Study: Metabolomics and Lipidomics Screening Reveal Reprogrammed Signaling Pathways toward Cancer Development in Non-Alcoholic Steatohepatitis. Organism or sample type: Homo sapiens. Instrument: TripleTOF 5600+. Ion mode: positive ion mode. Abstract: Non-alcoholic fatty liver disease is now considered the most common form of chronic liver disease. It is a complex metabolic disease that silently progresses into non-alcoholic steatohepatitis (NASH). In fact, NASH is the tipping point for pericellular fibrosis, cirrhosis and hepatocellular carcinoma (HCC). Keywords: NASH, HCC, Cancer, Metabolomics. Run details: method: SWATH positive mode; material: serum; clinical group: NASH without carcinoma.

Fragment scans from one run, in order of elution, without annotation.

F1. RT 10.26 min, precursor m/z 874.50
```text
	854.3167 <412>
	856.5237 <421>
	857.5417 <668>
	858.1442 <362>
	858.3262 <372>
	860.3278 <602>
	860.5373 <559>
	860.7319 <363>
	861.5170 <398>
	864.5415 <355>
	866.9225 <357>
	868.5161 <999>
	868.7581 <398>
	869.1437 <390>
	869.5190 <724>
	869.7059 <341>
	870.3175 <424>
	870.5184 <349>
```

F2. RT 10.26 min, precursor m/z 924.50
```text
	900.3308 <520>
	900.5606 <531>
	901.3620 <630>
	901.5649 <540>
	901.7686 <760>
	904.5517 <541>
	904.8203 <999>
	905.0680 <632>
	905.1712 <522>
	905.3235 <822>
	905.5674 <642>
	909.9437 <533>
	910.7405 <504>
	911.5682 <543>
	914.7698 <501>
	915.3236 <474>
	916.7648 <573>
	921.5462 <546>
```

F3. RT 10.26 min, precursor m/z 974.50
```text
	952.3932 <411>
	952.5892 <548>
	953.7865 <410>
	954.5789 <410>
	956.1036 <439>
	956.3576 <502>
	960.1025 <384>
	960.3536 <999>
	960.6058 <789>
	960.8620 <513>
	961.5880 <495>
	961.7708 <421>
	962.1385 <384>
	965.1918 <551>
	968.8061 <477>
	970.3458 <423>
	971.3868 <607>
	971.6039 <480>
```

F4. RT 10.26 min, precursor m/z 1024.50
```text
	988.3773 <559>
	1002.6205 <521>
	1009.1383 <595>
	1009.4078 <633>
	1010.8140 <523>
	1011.8817 <689>
	1013.5974 <538>
	1013.8315 <524>
	1015.6337 <568>
	1015.8885 <567>
	1016.1586 <858>
	1016.4017 <916>
	1016.6542 <999>
	1016.9318 <609>
	1017.3992 <569>
	1019.6201 <512>
	1020.4127 <499>
	1021.6298 <555>
```

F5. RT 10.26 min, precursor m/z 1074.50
```text
	1050.5865 <509>
	1054.8342 <744>
	1055.0574 <651>
	1055.3182 <669>
	1055.5713 <963>
	1056.5365 <590>
	1057.5110 <498>
	1064.0413 <547>
	1064.5798 <999>
	1065.3108 <949>
	1065.5870 <560>
	1066.3680 <812>
	1066.8326 <593>
	1067.1290 <513>
	1067.5944 <749>
	1070.3036 <533>
	1071.6702 <581>
	1072.4268 <502>
```

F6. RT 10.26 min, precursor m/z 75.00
```text
	50.0127 <45>
	52.0280 <43>
	53.0010 <116>
	56.0504 <35>
	58.0651 <47>
	59.0511 <999>
	60.0482 <77>
	60.0803 <63>
	61.0355 <90>
	67.9853 <32>
	69.0443 <171>
	70.0669 <83>
```

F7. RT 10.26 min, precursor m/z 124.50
```text
	55.0522 <92>
	57.0686 <66>
	58.0643 <676>
	59.0489 <231>
	59.0702 <181>
	65.0374 <161>
	70.0659 <142>
	72.0792 <72>
	77.0379 <106>
	81.0667 <73>
	91.0517 <62>
	109.0074 <56>
	114.0638 <54>
	115.0544 <61>
	116.0655 <72>
	118.0846 <999>
	119.0881 <136>
	121.0303 <74>
```

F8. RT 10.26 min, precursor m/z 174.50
```text
	84.0795 <102>
	103.0544 <102>
	105.0695 <145>
	107.0505 <117>
	115.0538 <107>
	117.0682 <152>
	119.0862 <166>
	120.0820 <99>
	130.0660 <999>
	131.0730 <126>
	135.0465 <252>
	136.0728 <92>
	149.0228 <262>
	158.1017 <159>
	161.0948 <104>
	162.1132 <500>
	163.1253 <81>
	171.1013 <140>
```

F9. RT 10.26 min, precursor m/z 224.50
```text
	73.0660 <276>
	91.0552 <277>
	128.0629 <253>
	133.0994 <215>
	145.1004 <245>
	149.0246 <999>
	159.0706 <387>
	165.0583 <341>
	177.0572 <242>
	198.1509 <210>
	205.1600 <541>
	207.1622 <275>
	213.1697 <289>
	217.1064 <269>
	218.2125 <465>
	219.1743 <442>
	220.1814 <520>
	222.1149 <204>
```

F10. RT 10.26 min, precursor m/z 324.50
```text
	89.0608 <290>
	133.0847 <265>
	177.1114 <323>
	180.1025 <213>
	198.0816 <177>
	213.1006 <232>
	226.0740 <419>
	229.1009 <283>
	241.0986 <896>
	242.1052 <185>
	255.1133 <305>
	257.1272 <291>
	283.1076 <865>
	285.1249 <305>
	301.1216 <999>
	302.1199 <182>
	303.1350 <265>
	317.1165 <185>
```

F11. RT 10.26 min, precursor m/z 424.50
```text
	89.0598 <362>
	133.0865 <803>
	177.1133 <425>
	207.0364 <374>
	295.1070 <371>
	299.1419 <348>
	385.1572 <374>
	398.2565 <636>
	398.7585 <432>
	406.7699 <455>
	407.1922 <296>
	409.1839 <465>
	413.2762 <999>
	414.2806 <450>
	415.2781 <360>
	417.2280 <390>
	418.2179 <300>
	420.2692 <443>
```

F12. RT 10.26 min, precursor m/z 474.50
```text
	147.0653 <321>
	221.0804 <505>
	288.1578 <299>
	295.0991 <255>
	341.0179 <569>
	342.0194 <260>
	369.1207 <409>
	429.0863 <725>
	430.0904 <298>
	444.2195 <237>
	445.1169 <872>
	446.1244 <595>
	447.1134 <303>
	451.2269 <999>
	453.2236 <321>
	455.2182 <267>
	459.2827 <285>
	464.1865 <753>
```

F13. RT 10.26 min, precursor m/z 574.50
```text
	221.0791 <999>
	347.2180 <726>
	545.3139 <439>
	553.2456 <531>
	553.2952 <617>
	554.1824 <443>
	557.3230 <834>
	558.2890 <867>
	559.4703 <496>
	560.3657 <693>
	561.2917 <408>
	561.4834 <408>
	562.3534 <569>
	564.4203 <428>
	565.2457 <445>
	567.2650 <784>
	569.2863 <680>
	571.2292 <570>
```

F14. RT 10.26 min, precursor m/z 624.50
```text
	203.0033 <337>
	221.0841 <380>
	271.0262 <186>
	301.0379 <670>
	355.0659 <729>
	356.0705 <304>
	357.0718 <240>
	441.0793 <167>
	554.1900 <370>
	608.3452 <340>
	610.1870 <999>
	611.1840 <552>
	612.1854 <502>
	613.1797 <181>
	617.4719 <351>
	619.3958 <162>
	619.4961 <319>
	620.3793 <280>
```

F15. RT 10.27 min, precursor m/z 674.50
```text
	301.0396 <687>
	341.0248 <402>
	355.0624 <495>
	357.1422 <351>
	429.0851 <514>
	554.1873 <682>
	575.1140 <588>
	634.1501 <617>
	652.4048 <370>
	655.3274 <999>
	657.3478 <645>
	658.4248 <380>
	659.3237 <637>
	662.3413 <353>
	663.4102 <346>
	664.4188 <739>
	665.4214 <658>
	669.3616 <410>
```

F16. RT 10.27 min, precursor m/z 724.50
```text
	539.2665 <310>
	691.4099 <170>
	699.2884 <152>
	699.7805 <117>
	701.3859 <245>
	702.2347 <117>
	702.3636 <117>
	707.4409 <207>
	708.4377 <498>
	709.4493 <208>
	710.4453 <131>
	713.3972 <186>
	715.0143 <147>
	715.2982 <999>
	716.2968 <430>
	717.2938 <206>
	718.2752 <142>
	719.2433 <113>
```

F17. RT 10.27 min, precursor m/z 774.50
```text
	751.4625 <458>
	752.2993 <209>
	752.4647 <346>
	753.2403 <185>
	754.2623 <205>
	757.2590 <195>
	758.2192 <235>
	759.2198 <264>
	759.3826 <337>
	760.4572 <220>
	764.8910 <187>
	765.4382 <226>
	765.9952 <220>
	766.4394 <192>
	768.4843 <999>
	768.8869 <270>
	769.4893 <537>
	772.9615 <202>
```

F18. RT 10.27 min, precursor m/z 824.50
```text
	795.4968 <403>
	796.4958 <216>
	803.4055 <243>
	805.4161 <263>
	807.3162 <213>
	809.5095 <244>
	810.3233 <233>
	812.5109 <999>
	813.1042 <291>
	813.3000 <280>
	813.5237 <399>
	814.4962 <218>
	816.4991 <240>
	817.3175 <306>
	817.4930 <689>
	818.4665 <372>
	819.4572 <270>
	821.5108 <317>
```

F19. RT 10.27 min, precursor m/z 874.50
```text
	849.5375 <436>
	850.5330 <655>
	856.5373 <430>
	857.3596 <411>
	857.5408 <548>
	857.9407 <685>
	858.5255 <465>
	860.3529 <403>
	860.5264 <504>
	861.1418 <457>
	861.3452 <612>
	861.5320 <430>
	862.3513 <422>
	862.5121 <411>
	865.5452 <550>
	866.1412 <414>
	868.5197 <999>
	872.7972 <534>
```

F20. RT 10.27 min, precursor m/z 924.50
```text
	901.7624 <547>
	901.9736 <418>
	902.3602 <459>
	902.5197 <569>
	902.7471 <528>
	904.5682 <528>
	904.8152 <949>
	905.0806 <559>
	905.3303 <999>
	905.5612 <679>
	908.2049 <380>
	909.5614 <420>
	910.5656 <410>
	913.5657 <380>
	914.5655 <472>
	915.1761 <412>
	915.7698 <392>
	920.3596 <612>
```

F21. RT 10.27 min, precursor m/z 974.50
```text
	947.1623 <360>
	951.5425 <376>
	952.5808 <361>
	953.5743 <338>
	956.1042 <425>
	956.3641 <449>
	960.1243 <331>
	960.3529 <767>
	960.6055 <999>
	960.8619 <647>
	961.1213 <410>
	961.8186 <372>
	964.5916 <332>
	964.8274 <325>
	966.8649 <357>
	970.3531 <357>
	970.5779 <475>
	971.6039 <405>
```

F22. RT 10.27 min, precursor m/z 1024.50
```text
	1000.5901 <830>
	1001.1108 <686>
	1002.6095 <778>
	1002.8452 <583>
	1004.6025 <762>
	1007.6006 <586>
	1008.0884 <584>
	1011.1050 <688>
	1011.5072 <752>
	1011.6240 <749>
	1012.8320 <832>
	1013.3753 <866>
	1015.8879 <588>
	1016.1368 <999>
	1016.3875 <703>
	1016.6277 <770>
	1019.8914 <640>
	1021.1837 <719>
```

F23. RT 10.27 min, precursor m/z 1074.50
```text
	1042.6455 <648>
	1043.9100 <577>
	1047.8970 <795>
	1051.6304 <979>
	1052.9926 <686>
	1053.1376 <580>
	1054.3127 <740>
	1054.5612 <579>
	1054.8221 <746>
	1055.0465 <762>
	1055.5735 <853>
	1056.1603 <723>
	1056.5951 <651>
	1060.3707 <602>
	1062.0784 <999>
	1069.3278 <709>
	1071.8523 <586>
	1071.9297 <695>
```

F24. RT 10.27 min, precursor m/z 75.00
```text
	52.0275 <33>
	53.0021 <182>
	53.0388 <66>
	55.0545 <59>
	59.0501 <999>
	60.0449 <139>
	60.0803 <40>
	61.0392 <169>
	65.0387 <41>
	67.0532 <65>
	69.0432 <334>
	70.0636 <38>
	72.0436 <38>
	73.0486 <88>
```

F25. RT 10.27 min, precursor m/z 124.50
```text
	58.0644 <746>
	59.0486 <182>
	59.0713 <224>
	65.0374 <167>
	70.0632 <152>
	72.0798 <133>
	73.0646 <68>
	77.0366 <84>
	79.0532 <56>
	84.0445 <83>
	91.0545 <71>
	93.0317 <55>
	109.0070 <71>
	114.0912 <76>
	118.0854 <999>
	119.0888 <107>
	120.0679 <75>
	121.0292 <60>
```

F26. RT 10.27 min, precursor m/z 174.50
```text
	84.9605 <169>
	98.9859 <143>
	103.0383 <139>
	120.0835 <150>
	130.0660 <904>
	131.0735 <137>
	133.0643 <153>
	135.0467 <263>
	135.1099 <200>
	149.0232 <434>
	151.1151 <137>
	152.0750 <151>
	157.0928 <144>
	162.1140 <999>
	163.0392 <205>
	163.1202 <179>
	170.1026 <145>
	171.0751 <226>
```

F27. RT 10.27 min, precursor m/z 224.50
```text
	73.0641 <219>
	77.0386 <193>
	91.0548 <292>
	145.1009 <206>
	149.0238 <999>
	155.0738 <218>
	159.0667 <383>
	165.0543 <416>
	173.0824 <248>
	177.0560 <228>
	203.1421 <216>
	205.1589 <487>
	207.1582 <294>
	211.1196 <243>
	217.1053 <223>
	218.2138 <219>
	220.1839 <220>
	222.1099 <187>
```

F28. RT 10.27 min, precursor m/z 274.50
```text
	57.0704 <31>
	85.0280 <31>
	149.0243 <999>
	150.0287 <114>
	200.2006 <32>
	201.0458 <32>
	205.0850 <83>
	227.1260 <36>
	241.1002 <31>
	262.2376 <94>
```

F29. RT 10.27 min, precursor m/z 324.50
```text
	89.0590 <207>
	133.0857 <220>
	177.1110 <212>
	180.1025 <138>
	226.0749 <214>
	240.0890 <140>
	241.0969 <605>
	255.1107 <167>
	257.1238 <241>
	265.1623 <146>
	283.1055 <696>
	284.1126 <135>
	285.1205 <229>
	301.1198 <999>
	302.1256 <230>
	303.1299 <329>
	317.1161 <153>
	321.1330 <177>
```

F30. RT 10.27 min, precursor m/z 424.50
```text
	89.0580 <826>
	133.0845 <999>
	177.1120 <678>
	207.0290 <463>
	221.0853 <489>
	295.1031 <765>
	296.1024 <578>
	299.1355 <881>
	321.1993 <463>
	357.1972 <530>
	385.1551 <475>
	398.2539 <767>
	408.2041 <503>
	413.2750 <921>
	414.2695 <574>
	415.2328 <654>
	416.2518 <495>
	417.2248 <721>
```

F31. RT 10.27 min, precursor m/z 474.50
```text
	147.0667 <374>
	207.0318 <229>
	221.0859 <336>
	281.0540 <256>
	295.1063 <281>
	341.0194 <689>
	342.0206 <248>
	369.1233 <309>
	429.0858 <616>
	431.0922 <235>
	445.1259 <999>
	446.1237 <335>
	451.2323 <599>
	453.2162 <399>
	458.2478 <326>
	460.1759 <242>
	464.1938 <695>
	468.1418 <251>
```

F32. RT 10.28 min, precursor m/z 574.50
```text
	221.0840 <904>
	365.2342 <532>
	547.3453 <587>
	551.2382 <777>
	553.2520 <732>
	553.3212 <547>
	555.2712 <625>
	557.3291 <470>
	559.3375 <485>
	561.3853 <455>
	561.4844 <503>
	564.3526 <470>
	565.2258 <502>
	567.2782 <474>
	569.3149 <824>
	570.3079 <935>
	571.2811 <999>
	572.2762 <443>
```

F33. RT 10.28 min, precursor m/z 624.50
```text
	203.0005 <224>
	221.0822 <413>
	271.0298 <189>
	301.0399 <572>
	303.1708 <201>
	355.0721 <633>
	356.0730 <261>
	554.1936 <265>
	608.3464 <511>
	609.3337 <343>
	610.1879 <999>
	611.1832 <502>
	612.1910 <408>
	615.4527 <307>
	617.4686 <469>
	618.4602 <203>
	619.4855 <504>
	620.4883 <277>
```

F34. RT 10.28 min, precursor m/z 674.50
```text
	221.0819 <658>
	301.0390 <739>
	355.0563 <543>
	429.0886 <548>
	554.1985 <600>
	575.1261 <761>
	647.3845 <562>
	652.4143 <527>
	655.3364 <634>
	656.3602 <653>
	657.3429 <999>
	658.4044 <592>
	659.2933 <580>
	663.2714 <602>
	663.4090 <557>
	664.4064 <743>
	665.4232 <607>
	669.3666 <596>
```

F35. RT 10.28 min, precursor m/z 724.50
```text
	539.2546 <338>
	541.2662 <122>
	691.4052 <134>
	698.7936 <203>
	699.2825 <180>
	699.7800 <154>
	701.3727 <290>
	704.3234 <126>
	706.4313 <142>
	707.4449 <117>
	708.4347 <391>
	709.4534 <172>
	710.4543 <136>
	713.3934 <212>
	715.0131 <166>
	715.2964 <999>
	716.3029 <329>
	717.2933 <221>
```

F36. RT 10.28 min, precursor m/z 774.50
```text
	751.4709 <394>
	752.4811 <197>
	754.2644 <163>
	758.2264 <304>
	759.2356 <300>
	759.4080 <242>
	759.8815 <211>
	760.2481 <159>
	761.2438 <192>
	761.9818 <193>
	763.6813 <204>
	765.0938 <242>
	765.2819 <170>
	768.2781 <326>
	768.4916 <999>
	768.8809 <175>
	769.4952 <564>
	771.8797 <195>
```

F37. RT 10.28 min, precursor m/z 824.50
```text
	795.4944 <340>
	796.5037 <192>
	803.4160 <260>
	804.4395 <193>
	807.5035 <257>
	809.1158 <186>
	809.5088 <245>
	812.5142 <999>
	813.1111 <209>
	813.3062 <217>
	813.5151 <448>
	814.5009 <306>
	817.2845 <255>
	817.4781 <839>
	818.4825 <411>
	821.1140 <191>
	821.2874 <203>
	821.5206 <285>
```

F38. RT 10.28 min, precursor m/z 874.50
```text
	839.5225 <464>
	849.3014 <356>
	856.5364 <936>
	857.3373 <373>
	857.5575 <414>
	858.5446 <653>
	860.3366 <638>
	860.5358 <558>
	860.7421 <399>
	861.3386 <366>
	861.5181 <591>
	862.0380 <374>
	862.5321 <422>
	866.3268 <399>
	868.5007 <999>
	869.5091 <602>
	872.5507 <512>
	872.8964 <506>
```

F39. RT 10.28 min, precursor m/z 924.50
```text
	900.5761 <595>
	900.8190 <494>
	901.5599 <502>
	902.1735 <523>
	902.5339 <966>
	902.7221 <605>
	904.5739 <534>
	904.8215 <999>
	905.0783 <536>
	905.3378 <908>
	905.5687 <667>
	905.8438 <454>
	908.5732 <515>
	910.3069 <444>
	912.5650 <464>
	913.5598 <446>
	914.5517 <567>
	916.5838 <517>
```

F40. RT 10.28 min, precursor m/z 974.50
```text
	949.3837 <526>
	951.8144 <425>
	952.5721 <444>
	953.3503 <463>
	954.5811 <417>
	956.1095 <574>
	956.3596 <380>
	958.0096 <445>
	960.1108 <419>
	960.3826 <679>
	960.6168 <999>
	960.8619 <428>
	961.1105 <400>
	961.3723 <391>
	961.7648 <427>
	964.6044 <541>
	967.3825 <382>
	971.7979 <383>
```

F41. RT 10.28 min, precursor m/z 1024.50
```text
	996.0258 <610>
	1001.6052 <577>
	1003.5973 <939>
	1006.3936 <579>
	1009.9231 <576>
	1012.8168 <797>
	1013.0221 <563>
	1015.3240 <614>
	1015.8855 <727>
	1016.1335 <893>
	1016.4017 <999>
	1017.1363 <545>
	1017.8295 <650>
	1018.3921 <603>
	1019.8736 <709>
	1020.3760 <639>
	1021.3880 <656>
	1022.8152 <618>
```

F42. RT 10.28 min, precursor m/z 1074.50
```text
	1044.3639 <402>
	1054.8529 <999>
	1055.0865 <608>
	1055.5735 <452>
	1055.8318 <936>
	1056.2844 <451>
	1056.8829 <403>
	1057.4480 <468>
	1057.7878 <531>
	1058.5074 <469>
	1062.5260 <404>
	1062.9261 <624>
	1064.3331 <439>
	1064.5725 <596>
	1066.9200 <560>
	1067.3290 <531>
	1071.6597 <846>
	1072.1749 <442>
```

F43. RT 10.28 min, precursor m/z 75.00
```text
	53.0005 <95>
	53.0367 <81>
	55.0544 <47>
	58.0316 <52>
	59.0501 <999>
	60.0484 <101>
	60.0790 <52>
	61.0374 <124>
	69.0429 <223>
	70.0314 <36>
	72.0801 <62>
```

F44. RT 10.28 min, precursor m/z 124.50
```text
	56.0498 <41>
	58.0661 <556>
	59.0503 <242>
	59.0719 <84>
	65.0403 <117>
	70.0653 <110>
	72.0820 <138>
	73.0652 <45>
	77.0395 <101>
	91.0563 <41>
	93.0604 <67>
	106.0658 <77>
	109.0136 <65>
	115.0666 <41>
	116.0724 <41>
	118.0882 <999>
	119.0896 <108>
	121.0335 <77>
```

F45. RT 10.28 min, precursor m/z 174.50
```text
	84.9596 <185>
	98.9847 <171>
	103.0449 <262>
	105.0745 <159>
	117.0579 <187>
	130.0661 <999>
	131.0718 <239>
	135.0454 <434>
	143.1139 <180>
	149.0246 <510>
	151.1063 <200>
	152.0701 <149>
	157.0910 <157>
	159.0957 <190>
	160.0976 <164>
	162.1146 <792>
	163.0386 <222>
	170.0995 <163>
```

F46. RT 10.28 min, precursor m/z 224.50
```text
	73.0642 <294>
	91.0537 <265>
	93.0691 <296>
	129.0709 <247>
	131.1055 <187>
	149.0239 <999>
	159.0641 <554>
	165.0561 <387>
	175.1183 <242>
	198.1469 <194>
	203.1483 <197>
	205.1547 <905>
	207.1662 <265>
	217.1042 <289>
	219.1709 <266>
	220.1805 <341>
	221.1811 <186>
	222.1155 <230>
```

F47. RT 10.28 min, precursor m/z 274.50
```text
	57.0693 <30>
	85.0269 <37>
	121.0292 <36>
	149.0222 <999>
	150.0234 <103>
	200.1992 <31>
	205.0858 <83>
	227.1244 <36>
	262.2340 <96>
```

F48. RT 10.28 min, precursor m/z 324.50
```text
	89.0606 <305>
	133.0876 <337>
	177.1140 <349>
	180.1033 <180>
	212.0947 <151>
	226.0759 <337>
	229.0994 <174>
	240.0953 <200>
	241.0991 <708>
	255.1169 <357>
	257.1305 <324>
	283.1101 <944>
	284.1139 <172>
	285.1245 <433>
	301.1218 <999>
	302.1293 <274>
	303.1326 <239>
	317.1246 <149>
```

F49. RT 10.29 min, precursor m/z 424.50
```text
	89.0614 <776>
	133.0873 <999>
	177.1140 <835>
	221.0859 <478>
	294.1378 <468>
	295.1043 <679>
	299.1391 <599>
	385.1964 <484>
	398.2614 <790>
	405.1977 <679>
	407.2493 <515>
	409.1813 <768>
	413.2683 <721>
	415.2642 <772>
	416.2671 <555>
	417.1685 <435>
	420.2628 <678>
	422.1935 <763>
```

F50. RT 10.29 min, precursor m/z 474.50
```text
	112.8958 <248>
	147.0632 <314>
	221.0800 <391>
	288.1598 <383>
	341.0143 <999>
	343.0204 <310>
	369.1201 <286>
	429.0858 <705>
	431.0940 <309>
	445.1147 <990>
	446.1266 <460>
	451.2255 <620>
	452.2175 <257>
	459.1720 <359>
	459.2737 <273>
	464.1864 <568>
	465.2074 <254>
	472.1708 <249>
```

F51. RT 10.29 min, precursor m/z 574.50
```text
	112.8943 <250>
	221.0826 <816>
	539.2870 <265>
	551.2216 <281>
	551.2936 <343>
	553.3204 <344>
	554.2035 <391>
	555.2264 <270>
	560.1674 <371>
	560.3802 <394>
	561.4058 <297>
	561.4850 <309>
	562.3637 <296>
	564.3751 <395>
	568.2983 <311>
	569.2606 <311>
	569.3177 <999>
	570.3754 <371>
```

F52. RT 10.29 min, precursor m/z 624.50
```text
	203.0018 <385>
	221.0833 <500>
	271.0303 <243>
	301.0385 <675>
	303.1697 <223>
	306.1804 <255>
	355.0693 <632>
	356.0718 <292>
	554.1919 <444>
	608.3393 <950>
	609.3428 <311>
	610.1844 <999>
	611.1866 <850>
	612.1820 <467>
	615.4470 <401>
	617.4664 <495>
	619.4873 <812>
	621.3362 <226>
```

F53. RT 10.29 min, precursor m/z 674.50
```text
	203.0003 <346>
	221.0789 <339>
	301.0352 <920>
	355.0587 <330>
	429.0887 <297>
	430.0893 <334>
	554.1871 <999>
	555.1932 <330>
	575.1207 <728>
	634.1393 <523>
	654.3713 <366>
	655.3207 <712>
	657.3353 <464>
	658.4138 <510>
	659.3890 <308>
	664.4052 <625>
	665.4119 <376>
	669.3696 <333>
```

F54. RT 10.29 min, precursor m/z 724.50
```text
	539.2625 <191>
	691.4056 <179>
	698.7913 <246>
	699.2825 <267>
	699.7858 <218>
	700.2883 <199>
	701.3614 <302>
	703.3515 <168>
	708.4366 <383>
	709.4434 <172>
	710.4620 <150>
	713.3723 <154>
	715.2906 <999>
	716.2956 <424>
	717.2944 <224>
	717.7773 <177>
	718.2847 <161>
	720.6872 <117>
```

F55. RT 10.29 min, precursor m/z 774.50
```text
	750.4598 <237>
	751.4603 <382>
	752.4515 <483>
	753.2495 <310>
	753.4703 <233>
	758.2233 <324>
	759.2161 <275>
	760.3953 <299>
	761.2485 <282>
	765.4840 <241>
	766.4717 <241>
	767.2920 <246>
	768.4858 <999>
	768.6863 <272>
	768.8814 <235>
	769.2852 <326>
	769.4897 <441>
	770.4777 <320>
```

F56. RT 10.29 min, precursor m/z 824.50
```text
	795.4963 <284>
	796.5095 <329>
	803.3964 <192>
	805.4252 <187>
	807.3287 <197>
	809.3334 <341>
	809.7227 <227>
	812.5256 <999>
	812.9229 <248>
	813.1168 <332>
	813.3151 <392>
	813.5208 <565>
	814.5247 <253>
	816.4991 <189>
	817.4826 <854>
	818.5004 <263>
	821.5230 <328>
	821.7642 <265>
```

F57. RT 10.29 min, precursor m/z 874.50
```text
	851.3480 <659>
	852.5247 <409>
	853.5338 <633>
	855.5333 <437>
	856.5428 <999>
	857.3358 <589>
	857.5381 <877>
	858.1733 <591>
	859.5162 <590>
	860.3352 <816>
	860.5345 <521>
	861.5145 <700>
	865.5356 <395>
	866.5313 <538>
	868.5159 <721>
	869.3281 <684>
	869.5138 <378>
	872.5511 <613>
```

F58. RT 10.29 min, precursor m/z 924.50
```text
	901.9164 <655>
	902.5484 <692>
	902.6949 <536>
	904.3515 <533>
	904.5648 <913>
	904.8111 <731>
	905.0600 <695>
	905.1703 <597>
	905.3322 <999>
	905.5521 <732>
	907.5369 <622>
	910.3148 <562>
	914.2859 <623>
	917.3312 <574>
	919.3314 <539>
	921.1590 <540>
	921.5081 <774>
	922.0411 <625>
```

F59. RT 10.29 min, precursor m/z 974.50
```text
	953.3415 <530>
	955.8543 <587>
	956.1013 <584>
	956.3624 <531>
	956.5890 <531>
	957.3685 <487>
	960.3436 <999>
	960.6071 <914>
	960.8578 <488>
	961.1057 <587>
	962.5787 <544>
	962.7982 <497>
	963.5989 <544>
	965.3806 <533>
	970.3760 <513>
	971.3837 <769>
	971.5986 <636>
	972.3784 <546>
```

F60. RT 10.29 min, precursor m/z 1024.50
```text
	988.3762 <737>
	988.5938 <682>
	1002.3887 <704>
	1003.6176 <685>
	1004.5853 <813>
	1010.1625 <685>
	1012.4324 <999>
	1013.2490 <798>
	1013.4296 <693>
	1014.3282 <926>
	1015.6297 <910>
	1015.8940 <819>
	1016.1385 <693>
	1016.3840 <692>
	1016.6249 <620>
	1017.2388 <782>
	1017.3568 <711>
	1021.6229 <891>
```

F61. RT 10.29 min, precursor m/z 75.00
```text
	53.0014 <117>
	53.0356 <72>
	55.0481 <56>
	59.0492 <999>
	60.0492 <63>
	60.0798 <110>
	61.0376 <189>
	65.0389 <60>
	69.0443 <134>
	70.0648 <114>
	73.0674 <32>
```

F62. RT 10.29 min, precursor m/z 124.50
```text
	55.0537 <70>
	58.0650 <766>
	59.0488 <116>
	59.0726 <152>
	65.0375 <242>
	70.0658 <111>
	72.0802 <81>
	73.0642 <58>
	77.0375 <68>
	84.0433 <78>
	91.0504 <61>
	106.0667 <59>
	114.0679 <73>
	114.0910 <72>
	118.0859 <999>
	120.0828 <56>
	121.0317 <141>
	122.0945 <67>
```

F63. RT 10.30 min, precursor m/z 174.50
```text
	59.0496 <138>
	84.9587 <145>
	102.0899 <136>
	103.0422 <178>
	107.0483 <251>
	120.0789 <204>
	121.0720 <148>
	128.0551 <224>
	130.0635 <999>
	131.0681 <207>
	135.0428 <391>
	149.0219 <324>
	157.0824 <205>
	161.1003 <152>
	162.1125 <698>
	163.0392 <177>
	163.1182 <134>
	170.0975 <151>
```

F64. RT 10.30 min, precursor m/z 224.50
```text
	69.0695 <174>
	73.0638 <243>
	77.0386 <212>
	91.0537 <200>
	93.0698 <242>
	119.0854 <159>
	121.0658 <197>
	149.0226 <813>
	159.0627 <197>
	165.0523 <293>
	198.1468 <260>
	205.1563 <999>
	206.1641 <205>
	207.1636 <229>
	217.1067 <276>
	218.2108 <352>
	219.1754 <219>
	220.1825 <363>
```

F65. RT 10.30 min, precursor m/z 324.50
```text
	89.0596 <273>
	133.0859 <393>
	148.0771 <175>
	177.1125 <473>
	180.1033 <180>
	191.0825 <145>
	226.0739 <158>
	240.0914 <154>
	241.0964 <600>
	255.1141 <284>
	257.1288 <304>
	265.1656 <227>
	283.1083 <942>
	285.1249 <285>
	301.1213 <999>
	302.1210 <203>
	303.1356 <304>
	317.1139 <245>
```

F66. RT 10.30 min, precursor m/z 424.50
```text
	89.0598 <562>
	133.0862 <999>
	149.0209 <354>
	221.0837 <354>
	295.1042 <575>
	299.1364 <609>
	385.1630 <400>
	398.2520 <770>
	398.7545 <509>
	399.2038 <351>
	401.1780 <374>
	403.1861 <501>
	406.7618 <390>
	409.1928 <688>
	411.1837 <472>
	413.2759 <784>
	415.1079 <369>
	415.2674 <474>
```

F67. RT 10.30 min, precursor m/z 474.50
```text
	147.0653 <255>
	207.0358 <263>
	221.0825 <426>
	288.1562 <302>
	295.1050 <322>
	341.0149 <958>
	342.0208 <321>
	369.1216 <338>
	429.0871 <532>
	430.0881 <315>
	445.1183 <999>
	446.1190 <625>
	447.1229 <287>
	448.1140 <271>
	451.2294 <525>
	452.2286 <358>
	453.2075 <556>
	464.1833 <348>
```

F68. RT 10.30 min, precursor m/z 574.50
```text
	221.0803 <999>
	464.2192 <551>
	551.2189 <341>
	551.3051 <354>
	552.2345 <681>
	553.3185 <407>
	557.2398 <435>
	559.2698 <512>
	559.4826 <382>
	561.2234 <396>
	561.3975 <542>
	561.4933 <436>
	566.3302 <358>
	567.2571 <490>
	568.3038 <653>
	569.2723 <401>
	569.3218 <453>
	570.3096 <464>
```

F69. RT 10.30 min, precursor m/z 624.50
```text
	202.9997 <420>
	221.0821 <508>
	301.0397 <625>
	303.1762 <334>
	306.1860 <297>
	355.0719 <741>
	356.0708 <276>
	554.1852 <470>
	608.3453 <950>
	609.3493 <402>
	610.1843 <999>
	611.1835 <665>
	612.1812 <511>
	613.3032 <253>
	615.4489 <389>
	617.4690 <692>
	619.4881 <801>
	620.4937 <264>
```

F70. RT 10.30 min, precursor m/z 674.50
```text
	203.0009 <518>
	221.0818 <468>
	301.0374 <999>
	355.0594 <625>
	429.0842 <431>
	554.1874 <800>
	575.1201 <559>
	652.3973 <563>
	655.3464 <685>
	657.3473 <545>
	658.4233 <512>
	659.2932 <447>
	659.4199 <403>
	663.4082 <512>
	664.4069 <569>
	665.4307 <547>
	667.2593 <470>
	669.3747 <613>
```

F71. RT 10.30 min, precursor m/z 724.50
```text
	539.2543 <237>
	673.3917 <140>
	691.4136 <189>
	698.7988 <177>
	699.2904 <274>
	701.3694 <397>
	707.4415 <195>
	708.4472 <357>
	709.4503 <250>
	710.2869 <254>
	710.4591 <183>
	713.3726 <221>
	715.0010 <272>
	715.2889 <999>
	716.2902 <380>
	717.2892 <179>
	718.2698 <184>
	722.4163 <157>
```

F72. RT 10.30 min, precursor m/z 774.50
```text
	735.4256 <406>
	736.9904 <241>
	751.4637 <331>
	752.2992 <243>
	752.4525 <760>
	757.3945 <232>
	758.2292 <507>
	758.4454 <230>
	759.2148 <470>
	759.4078 <254>
	760.2009 <224>
	765.4661 <276>
	765.9722 <225>
	766.2502 <233>
	766.4689 <341>
	768.4837 <999>
	769.4935 <423>
	770.4676 <401>
```

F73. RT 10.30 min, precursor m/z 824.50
```text
	795.4966 <392>
	803.4064 <335>
	805.4272 <254>
	809.3272 <388>
	809.5137 <313>
	809.9135 <401>
	810.4946 <255>
	812.3201 <274>
	812.5170 <999>
	813.1126 <437>
	813.3224 <326>
	813.5228 <626>
	817.2944 <326>
	817.4785 <808>
	818.4801 <590>
	820.5115 <316>
	821.5153 <251>
	822.5152 <292>
```

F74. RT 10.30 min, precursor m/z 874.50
```text
	852.5186 <999>
	853.5258 <889>
	856.5450 <841>
	857.5389 <966>
	857.7443 <779>
	857.9368 <507>
	860.3281 <769>
	860.5286 <732>
	860.7425 <868>
	861.5099 <894>
	861.9360 <594>
	862.3350 <595>
	862.5297 <534>
	864.0468 <557>
	867.5402 <659>
	868.5081 <746>
	869.7480 <509>
	872.5421 <838>
```
